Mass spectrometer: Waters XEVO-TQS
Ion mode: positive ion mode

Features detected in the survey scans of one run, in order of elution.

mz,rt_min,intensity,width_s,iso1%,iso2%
252.532,6.85,1.7e7,14,-,-
464.657,6.85,1.6e7,18,-,-
253.428,6.85,1.5e7,12,-,-
465.041,6.85,1.5e7,12,-,-
327.192,6.85,1.4e7,8,-,-
462.992,6.85,1.3e7,8,-,-
462.864,6.85,1.3e7,12,-,-
463.184,6.85,1.3e7,12,-,-
265.530,6.88,3.3e7,10,-,-
268.220,6.88,3.0e7,12,-,-
268.284,6.88,2.9e7,12,-,-
268.348,6.88,2.2e7,12,-,-
181.710,6.88,1.5e7,14,-,-
252.660,6.88,1.2e7,8,-,-
139.637,6.88,1.2e7,12,-,-
699.935,7.05,3.6e7,33,-,-
144.184,7.09,6.9e7,71,-,-
148.346,7.09,4.7e7,67,-,-
267.963,7.09,4.6e7,69,-,-
267.707,7.09,4.2e7,69,-,-
147.834,7.12,7.6e7,67,-,-
148.026,7.12,7.5e7,69,-,-
148.218,7.12,6.4e7,71,-,-
265.978,7.12,4.9e7,75,-,-
267.771,7.12,4.8e7,51,-,-
267.451,7.12,3.6e7,27,-,-
700.319,7.12,3.0e7,20,-,-
147.962,7.15,8.0e7,63,-,-
147.898,7.15,7.8e7,65,-,-
147.578,7.15,7.7e7,67,-,-
147.770,7.15,7.6e7,71,-,-
148.090,7.15,7.6e7,67,-,-
147.706,7.15,7.5e7,67,-,-
147.642,7.15,7.3e7,67,-,-
148.282,7.15,5.7e7,65,-,-
144.120,7.15,4.9e7,65,-,-
268.091,7.15,4.3e7,51,-,-
656.402,7.15,2.8e7,16,-,-
148.154,7.19,7.8e7,63,-,-
654.802,7.22,2.7e7,14,-,-
267.643,7.26,4.2e7,65,-,-
266.171,7.26,3.9e7,47,-,-
458.318,7.29,9.5e7,8,-,-
458.446,7.29,9.0e7,8,-,-
268.028,7.29,5.0e7,69,-,-
267.835,7.29,5.0e7,73,-,-
658.131,7.29,4.2e7,12,-,-
658.259,7.29,4.1e7,10,-,-
268.220,7.29,3.7e7,37,-,-
658.387,7.32,4.5e7,12,-,-
658.515,7.32,4.5e7,12,-,-
658.323,7.32,4.3e7,10,-,-
658.579,7.32,4.2e7,10,-,-
658.451,7.32,4.2e7,12,-,-
658.067,7.32,4.2e7,10,-,-
268.156,7.32,4.1e7,47,-,-
658.643,7.32,3.6e7,10,-,-
658.003,7.32,3.6e7,10,-,-
658.195,7.32,3.6e7,10,-,-
658.899,7.32,3.2e7,10,-,-
658.771,7.32,3.1e7,10,-,-
657.939,7.32,3.0e7,12,-,-
172.296,7.32,2.7e7,16,-,-
655.122,7.32,2.4e7,12,-,-
570.358,7.36,5.0e7,8,-,-
570.486,7.36,4.8e7,8,-,-
570.230,7.36,4.7e7,8,-,-
570.102,7.36,4.4e7,8,-,-
570.294,7.36,4.4e7,8,-,-
526.119,7.36,4.0e7,8,-,-
570.614,7.36,3.8e7,8,-,-
172.232,7.36,3.3e7,22,-,-
657.042,7.36,3.2e7,18,-,-
655.058,7.36,2.5e7,12,-,-
266.042,7.39,5.0e7,69,-,-
482.199,7.39,5.0e7,8,-,-
482.263,7.39,5.0e7,8,-,-
526.375,7.39,4.8e7,8,-,-
265.658,7.39,4.7e7,75,-,-
482.327,7.39,4.6e7,8,-,-
526.439,7.39,4.5e7,8,-,-
482.391,7.39,4.5e7,8,-,-
265.594,7.39,4.2e7,51,-,-
265.786,7.43,5.1e7,75,-,-
265.914,7.43,4.7e7,67,-,-
265.850,7.43,4.6e7,75,-,-
265.530,7.43,4.0e7,47,-,-
265.466,7.43,3.7e7,29,-,-
717.349,7.46,4.7e7,10,-,-
673.239,7.46,4.2e7,14,-,-
628.681,7.49,7.0e7,14,-,-
628.617,7.49,6.7e7,22,-,-
629.002,7.49,6.0e7,14,-,-
628.937,7.49,5.8e7,16,-,-
628.745,7.49,5.7e7,16,-,-
629.129,7.49,5.2e7,14,-,-
627.913,7.49,5.0e7,16,-,-
673.111,7.49,4.9e7,55,-,-
265.722,7.49,4.5e7,69,-,-
673.175,7.49,4.5e7,16,-,-
